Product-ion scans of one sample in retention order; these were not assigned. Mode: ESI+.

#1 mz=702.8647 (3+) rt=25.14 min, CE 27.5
'158.964': 14
'226.952': 100
'294.940': 5
'362.927': 17
'430.914': 4

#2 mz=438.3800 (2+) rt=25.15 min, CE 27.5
'65.787': 25
'80.949': 29
'89.060': 90
'90.977': 30
'107.967': 20
'133.086': 100
'158.964': 15
'177.112': 18
'216.923': 23
'239.149': 76

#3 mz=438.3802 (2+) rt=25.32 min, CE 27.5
'80.949': 27
'89.060': 81
'90.977': 25
'107.967': 11
'133.086': 100
'149.118': 18
'158.965': 14
'177.113': 13
'216.923': 22
'239.149': 70

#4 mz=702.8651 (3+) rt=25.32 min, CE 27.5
'158.964': 14
'226.952': 100
'294.940': 6
'362.926': 15
'430.915': 3

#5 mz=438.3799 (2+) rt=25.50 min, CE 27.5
'65.828': 20
'80.949': 24
'89.060': 83
'90.977': 25
'133.086': 100
'149.117': 15
'158.965': 17
'177.113': 23
'216.923': 21
'239.149': 73

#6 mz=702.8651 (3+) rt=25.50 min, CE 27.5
'158.964': 15
'226.952': 100
'294.939': 5
'362.927': 14

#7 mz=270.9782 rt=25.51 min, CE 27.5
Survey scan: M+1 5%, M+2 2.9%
'65.897': 6
'109.102': 3
'135.003': 100

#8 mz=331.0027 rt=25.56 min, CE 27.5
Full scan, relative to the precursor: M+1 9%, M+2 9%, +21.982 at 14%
'80.949': 5
'96.963': 4
'98.985': 100
'159.042': 29
'174.993': 4
'176.990': 7

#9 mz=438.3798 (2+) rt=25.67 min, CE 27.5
'65.829': 26
'80.949': 26
'89.060': 81
'90.977': 27
'107.967': 29
'133.086': 100
'158.965': 19
'177.112': 21
'216.923': 23
'239.149': 85

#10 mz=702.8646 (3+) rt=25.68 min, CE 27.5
'158.964': 15
'226.952': 100
'294.940': 6
'362.927': 15

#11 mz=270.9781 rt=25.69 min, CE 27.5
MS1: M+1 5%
'57.071': 4
'135.003': 100

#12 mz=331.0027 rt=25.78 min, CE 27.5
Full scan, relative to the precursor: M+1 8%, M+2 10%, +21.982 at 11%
'80.949': 4
'98.985': 100
'116.995': 3
'159.042': 30
'174.992': 5
'176.990': 8

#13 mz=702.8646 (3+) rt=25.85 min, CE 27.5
'158.964': 11
'226.952': 100
'294.939': 5
'362.927': 15

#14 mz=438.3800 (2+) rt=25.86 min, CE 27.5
'65.819': 21
'80.949': 33
'89.060': 89
'90.977': 27
'107.967': 16
'133.086': 100
'158.964': 17
'177.112': 18
'216.923': 28
'239.149': 76

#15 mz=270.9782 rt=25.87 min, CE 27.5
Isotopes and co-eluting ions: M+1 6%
'135.003': 100
'254.113': 4

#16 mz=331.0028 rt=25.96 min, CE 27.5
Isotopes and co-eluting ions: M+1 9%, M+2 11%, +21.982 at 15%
'80.949': 6
'98.985': 100
'100.989': 3
'116.995': 3
'159.042': 34
'174.993': 4
'176.990': 8

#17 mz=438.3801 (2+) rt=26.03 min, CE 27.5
'65.830': 18
'80.949': 28
'89.060': 79
'90.977': 20
'107.967': 21
'133.086': 100
'158.965': 14
'177.113': 15
'216.923': 23
'239.149': 72

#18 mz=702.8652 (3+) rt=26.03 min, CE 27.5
'158.965': 15
'226.952': 100
'294.940': 5
'362.927': 16

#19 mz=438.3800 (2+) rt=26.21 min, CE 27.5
'80.949': 32
'89.060': 74
'90.977': 22
'96.964': 20
'107.967': 21
'133.086': 100
'158.964': 19
'177.113': 17
'216.923': 24
'239.149': 86

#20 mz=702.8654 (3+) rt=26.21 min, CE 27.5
'158.964': 14
'226.952': 100
'294.940': 5
'362.927': 16

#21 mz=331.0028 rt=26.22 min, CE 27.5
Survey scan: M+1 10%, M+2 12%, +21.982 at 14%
'80.949': 5
'96.962': 4
'98.985': 100
'159.042': 32
'174.993': 4
'176.990': 9

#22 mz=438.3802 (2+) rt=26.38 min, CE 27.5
'65.830': 18
'80.949': 29
'89.060': 81
'90.977': 26
'107.967': 21
'133.086': 100
'158.964': 18
'177.113': 17
'216.923': 23
'239.149': 85

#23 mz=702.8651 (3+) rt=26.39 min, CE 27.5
'158.964': 15
'226.952': 100
'294.940': 4
'362.927': 13

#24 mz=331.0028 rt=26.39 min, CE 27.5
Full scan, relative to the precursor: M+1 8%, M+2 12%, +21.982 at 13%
'80.949': 5
'98.985': 100
'159.042': 27
'174.993': 4
'176.990': 6

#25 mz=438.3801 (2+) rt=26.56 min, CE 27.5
'80.949': 28
'89.060': 81
'90.977': 21
'107.967': 20
'133.086': 100
'149.118': 15
'158.964': 15
'177.113': 20
'216.923': 23
'239.149': 75

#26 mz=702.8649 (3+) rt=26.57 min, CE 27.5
'158.964': 16
'177.112': 4
'226.952': 100
'294.939': 4
'362.927': 13

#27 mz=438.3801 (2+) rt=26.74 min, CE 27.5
'80.949': 29
'89.060': 90
'90.977': 24
'96.964': 15
'107.967': 22
'133.086': 100
'149.118': 15
'177.113': 20
'216.923': 22
'239.149': 66

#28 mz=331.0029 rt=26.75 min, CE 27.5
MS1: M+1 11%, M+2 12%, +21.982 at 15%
'65.897': 9
'80.949': 4
'96.965': 4
'98.985': 100
'159.042': 33
'174.993': 5
'176.990': 11

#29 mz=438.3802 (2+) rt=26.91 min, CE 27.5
'80.949': 22
'89.060': 80
'90.977': 22
'107.967': 11
'133.086': 100
'149.117': 17
'158.965': 12
'177.113': 18
'216.923': 18
'239.149': 76

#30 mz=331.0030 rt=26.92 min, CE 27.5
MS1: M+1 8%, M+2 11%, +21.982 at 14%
'80.949': 6
'96.963': 5
'98.985': 100
'159.042': 31
'174.993': 3
'176.990': 6

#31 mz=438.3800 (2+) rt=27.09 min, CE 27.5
'80.949': 27
'89.060': 79
'90.977': 17
'107.967': 18
'133.086': 100
'149.118': 13
'158.964': 16
'177.113': 18
'216.923': 22
'239.149': 75

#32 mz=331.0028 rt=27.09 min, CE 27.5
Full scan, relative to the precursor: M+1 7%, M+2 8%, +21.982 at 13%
'80.949': 5
'96.964': 6
'98.985': 100
'159.042': 29
'174.992': 4
'176.990': 8

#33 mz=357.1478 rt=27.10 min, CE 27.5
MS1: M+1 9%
'57.071': 6
'62.983': 10
'71.086': 5
'80.948': 5
'83.086': 5
'95.086': 6
'96.962': 10
'96.966': 5
'129.055': 5
'357.148': 100

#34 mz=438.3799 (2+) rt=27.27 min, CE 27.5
'80.949': 27
'89.060': 75
'90.977': 14
'96.964': 14
'133.086': 100
'149.117': 14
'151.097': 12
'177.112': 20
'216.923': 15
'239.149': 76

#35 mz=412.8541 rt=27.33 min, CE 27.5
'80.949': 13
'82.946': 13
'90.977': 10
'158.964': 4
'171.006': 20
'189.016': 33
'216.923': 5
'218.920': 5
'231.063': 4
'301.142': 100

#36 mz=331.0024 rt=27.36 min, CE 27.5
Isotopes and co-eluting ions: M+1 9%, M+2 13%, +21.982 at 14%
'80.949': 6
'96.964': 3
'98.985': 100
'159.042': 35
'174.993': 6
'176.990': 11
'178.903': 3

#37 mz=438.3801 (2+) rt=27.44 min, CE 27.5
'80.949': 26
'89.060': 91
'90.977': 17
'107.967': 19
'133.086': 100
'151.097': 12
'158.965': 14
'177.112': 19
'216.923': 17
'239.149': 69

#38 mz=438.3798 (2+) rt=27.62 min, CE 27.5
'65.574': 24
'80.949': 23
'89.060': 80
'90.977': 20
'107.967': 16
'133.086': 100
'158.964': 16
'177.113': 18
'216.923': 17
'239.149': 75

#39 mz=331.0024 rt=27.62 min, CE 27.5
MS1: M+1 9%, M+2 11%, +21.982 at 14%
'80.949': 8
'98.985': 100
'159.042': 33
'174.993': 4
'176.989': 8

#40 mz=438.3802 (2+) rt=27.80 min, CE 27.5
'80.949': 28
'89.060': 68
'90.977': 25
'107.967': 13
'133.086': 100
'149.118': 11
'151.097': 12
'177.113': 16
'216.923': 18
'239.149': 72

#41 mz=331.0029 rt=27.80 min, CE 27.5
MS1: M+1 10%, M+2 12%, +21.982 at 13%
'80.949': 6
'98.985': 100
'159.042': 30
'174.993': 4
'176.990': 10

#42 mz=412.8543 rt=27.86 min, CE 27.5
'80.949': 16
'82.946': 15
'90.977': 12
'158.964': 5
'171.006': 22
'189.016': 36
'216.923': 5
'218.920': 4
'231.063': 4
'301.142': 100

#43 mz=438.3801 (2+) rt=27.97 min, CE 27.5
'65.803': 18
'80.949': 22
'89.060': 79
'90.977': 20
'107.967': 17
'133.086': 100
'149.118': 14
'177.113': 19
'216.923': 23
'239.149': 74

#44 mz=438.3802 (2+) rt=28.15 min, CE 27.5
'65.804': 25
'80.949': 29
'89.060': 94
'90.977': 26
'107.967': 18
'133.086': 100
'158.964': 15
'177.112': 15
'216.923': 22
'239.149': 81

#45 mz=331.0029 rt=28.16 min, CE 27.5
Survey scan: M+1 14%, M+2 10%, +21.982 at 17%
'80.949': 4
'96.963': 5
'98.985': 100
'135.003': 4
'159.042': 35
'174.993': 4
'176.989': 8

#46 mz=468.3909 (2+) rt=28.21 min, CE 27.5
'66.375': 17
'80.949': 32
'89.060': 96
'90.977': 15
'133.086': 100
'149.117': 17
'177.112': 23
'206.894': 12
'216.923': 23
'283.176': 38

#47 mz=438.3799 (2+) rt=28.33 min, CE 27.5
'65.803': 21
'80.949': 33
'89.060': 79
'90.977': 27
'107.967': 24
'133.086': 100
'158.964': 19
'177.113': 17
'216.923': 22
'239.149': 92

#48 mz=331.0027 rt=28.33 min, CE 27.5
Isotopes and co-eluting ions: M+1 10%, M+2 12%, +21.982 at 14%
'80.949': 7
'96.964': 4
'98.985': 100
'116.995': 3
'159.042': 28
'174.993': 6
'176.990': 9

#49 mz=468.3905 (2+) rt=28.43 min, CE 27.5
'66.338': 13
'80.949': 39
'89.060': 95
'90.977': 13
'128.954': 11
'133.086': 100
'149.118': 15
'177.112': 30
'216.923': 29
'283.175': 37

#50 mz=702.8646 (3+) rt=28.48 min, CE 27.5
'158.964': 15
'226.952': 100
'294.939': 5
'362.927': 12
'430.915': 3

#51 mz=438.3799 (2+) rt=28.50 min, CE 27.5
'65.803': 27
'80.949': 35
'89.060': 85
'90.977': 24
'107.967': 18
'133.086': 100
'149.118': 17
'177.112': 20
'216.923': 21
'239.149': 79

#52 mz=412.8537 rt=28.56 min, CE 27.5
'80.949': 15
'82.946': 14
'90.977': 13
'158.964': 4
'171.006': 21
'189.016': 37
'216.923': 5
'218.920': 5
'301.142': 100

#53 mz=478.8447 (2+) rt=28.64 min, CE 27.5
'80.949': 74
'90.977': 42
'96.964': 11
'158.964': 35
'188.928': 10
'198.957': 13
'206.894': 12
'216.923': 100
'226.952': 26
'343.132': 26

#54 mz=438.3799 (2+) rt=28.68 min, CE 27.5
'65.760': 18
'80.949': 29
'89.060': 81
'90.977': 22
'107.967': 20
'133.086': 100
'149.118': 18
'177.112': 17
'216.923': 20
'239.149': 77

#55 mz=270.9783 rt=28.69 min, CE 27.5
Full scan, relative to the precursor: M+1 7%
'66.001': 6
'135.003': 100
'254.113': 3

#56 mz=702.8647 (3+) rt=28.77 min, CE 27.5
'158.964': 14
'226.952': 100
'294.940': 6
'362.927': 16

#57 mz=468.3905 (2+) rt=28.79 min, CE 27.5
'71.086': 10
'80.949': 28
'89.060': 93
'90.977': 11
'133.086': 100
'149.118': 15
'177.112': 26
'206.895': 12
'216.923': 30
'283.176': 37

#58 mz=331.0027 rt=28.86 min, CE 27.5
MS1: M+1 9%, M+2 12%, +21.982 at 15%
'80.949': 7
'98.985': 100
'100.989': 3
'159.042': 29
'174.993': 5
'176.990': 10
'178.902': 4

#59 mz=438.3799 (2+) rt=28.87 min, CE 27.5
'80.949': 28
'89.060': 90
'90.977': 24
'107.967': 18
'133.086': 100
'149.118': 15
'158.964': 18
'177.113': 20
'216.923': 24
'239.149': 77

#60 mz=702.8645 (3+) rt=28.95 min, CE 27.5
'158.964': 15
'177.113': 3
'226.952': 100
'294.939': 6
'362.927': 15
'430.915': 3

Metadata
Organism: Homo sapiens
MS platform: Thermo Q Exactive Orbitrap
Extract: acetonitrile phase (polar lipids)
Material: adipose tissue
Clinical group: healthy
Sample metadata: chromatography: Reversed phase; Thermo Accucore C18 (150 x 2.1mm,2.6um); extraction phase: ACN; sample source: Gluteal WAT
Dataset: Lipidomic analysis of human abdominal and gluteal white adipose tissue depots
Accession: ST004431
